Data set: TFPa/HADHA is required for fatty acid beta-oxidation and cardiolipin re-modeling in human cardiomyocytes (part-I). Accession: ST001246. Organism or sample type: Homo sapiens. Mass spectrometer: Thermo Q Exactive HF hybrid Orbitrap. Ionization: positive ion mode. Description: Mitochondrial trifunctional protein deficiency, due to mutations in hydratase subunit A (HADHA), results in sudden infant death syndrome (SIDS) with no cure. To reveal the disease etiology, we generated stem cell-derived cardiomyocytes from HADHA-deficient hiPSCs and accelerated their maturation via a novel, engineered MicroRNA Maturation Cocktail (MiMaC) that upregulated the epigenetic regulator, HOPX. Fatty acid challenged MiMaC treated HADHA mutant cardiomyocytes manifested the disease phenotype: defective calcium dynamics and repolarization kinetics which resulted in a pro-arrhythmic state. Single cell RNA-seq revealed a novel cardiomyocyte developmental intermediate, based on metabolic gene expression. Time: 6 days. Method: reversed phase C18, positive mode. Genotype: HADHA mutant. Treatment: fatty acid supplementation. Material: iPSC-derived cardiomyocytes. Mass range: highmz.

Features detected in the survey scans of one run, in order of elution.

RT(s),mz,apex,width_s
261,1434.0504,3.6e4,1
261,1291.7598,3.5e4,3
261,1782.5320,3.4e4,4
261,1529.3815,3.3e4,2
261,1354.7534,3.2e4,2
261,1769.5302,3.6e4,3
261,1719.0317,3.4e4,3
261,1749.5356,3.4e4,3
261,1793.5181,3.2e4,4
262,1751.0419,5.9e4,3
262,1639.0683,9.5e4,3
262,1728.0548,7.8e4,4
262,1841.0636,4.6e4,1
262,1659.0458,1.1e5,3
262,1266.7134,1.0e5,3
262,1309.6979,7.8e4,3
262,1739.0164,3.8e4,2
262,1696.0692,3.5e4,2
262,1733.5283,3.4e4,1
262,1272.8113,3.2e4,2
262,1832.9987,3.2e4,1
263,1271.7177,4.8e4,3
263,1307.6984,1.3e5,3
263,1310.6980,4.1e4,3
263,1769.0898,3.5e4,2
263,1790.0638,3.7e4,2
267,1285.2723,3.1e4,3
268,1275.7589,2.1e5,3
268,1559.0910,1.8e5,2
268,1532.0671,6.2e4,2
268,1500.1212,3.8e4,2
268,1759.9773,3.3e4,3
268,1680.0323,3.2e4,3
268,1521.1028,8.5e4,2
268,1253.7801,8.2e4,3
268,1688.0740,5.7e4,2
268,1709.0515,4.7e4,3
268,1733.9864,3.8e4,3
268,1647.0746,3.7e4,1
268,1581.0762,3.4e4,1
